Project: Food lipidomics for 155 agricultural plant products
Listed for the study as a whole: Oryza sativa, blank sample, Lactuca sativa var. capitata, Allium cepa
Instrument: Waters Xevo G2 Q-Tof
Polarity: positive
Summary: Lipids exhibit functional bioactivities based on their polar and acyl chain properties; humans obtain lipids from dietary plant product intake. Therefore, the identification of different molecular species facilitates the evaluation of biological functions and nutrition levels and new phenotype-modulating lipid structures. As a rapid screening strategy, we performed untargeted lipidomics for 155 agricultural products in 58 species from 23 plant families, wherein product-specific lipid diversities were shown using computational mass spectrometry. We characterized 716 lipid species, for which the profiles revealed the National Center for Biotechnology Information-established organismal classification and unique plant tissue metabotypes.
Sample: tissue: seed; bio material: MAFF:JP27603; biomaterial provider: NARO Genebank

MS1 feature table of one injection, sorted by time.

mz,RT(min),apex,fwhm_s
1045.839,6.13,9.5e2,23
979.801,6.13,8.3e2,17
873.625,6.13,7.4e2,13
784.577,6.17,1.2e3,17
715.500,6.17,1.2e3,27
919.782,6.17,1.1e3,17
1020.830,6.17,9.5e2,19
968.721,6.17,7.1e2,17
185.119,6.17,5.9e2,37
989.793,6.20,2.4e3,17
897.754,6.20,2.1e3,19
1015.799,6.20,1.1e3,21
715.514,6.20,7.5e2,35
246.170,6.20,5.9e2,47
1001.813,6.23,2.0e3,8
1046.857,6.23,1.5e3,17
938.721,6.23,1.4e3,13
722.614,6.23,1.2e3,13
973.848,6.23,8.3e2,25
872.660,6.23,7.0e2,10
965.827,6.23,6.7e2,27
371.316,6.23,6.1e2,37
959.804,6.27,1.7e3,27
251.184,6.27,1.3e3,15
188.959,6.27,1.2e3,35
1000.818,6.27,1.2e3,15
963.773,6.27,1.0e3,15
780.563,6.27,6.8e2,8
666.604,6.31,1.5e3,8
783.549,6.31,7.5e2,23
197.118,6.31,7.4e2,25
964.750,6.34,1.3e3,25
957.783,6.38,2.3e3,22
1026.825,6.38,1.8e3,20
1016.808,6.38,1.6e3,15
155.107,6.38,1.3e3,11
183.103,6.38,1.2e3,108
892.754,6.38,8.1e2,11
922.771,6.38,8.1e2,19
889.680,6.38,7.4e2,21
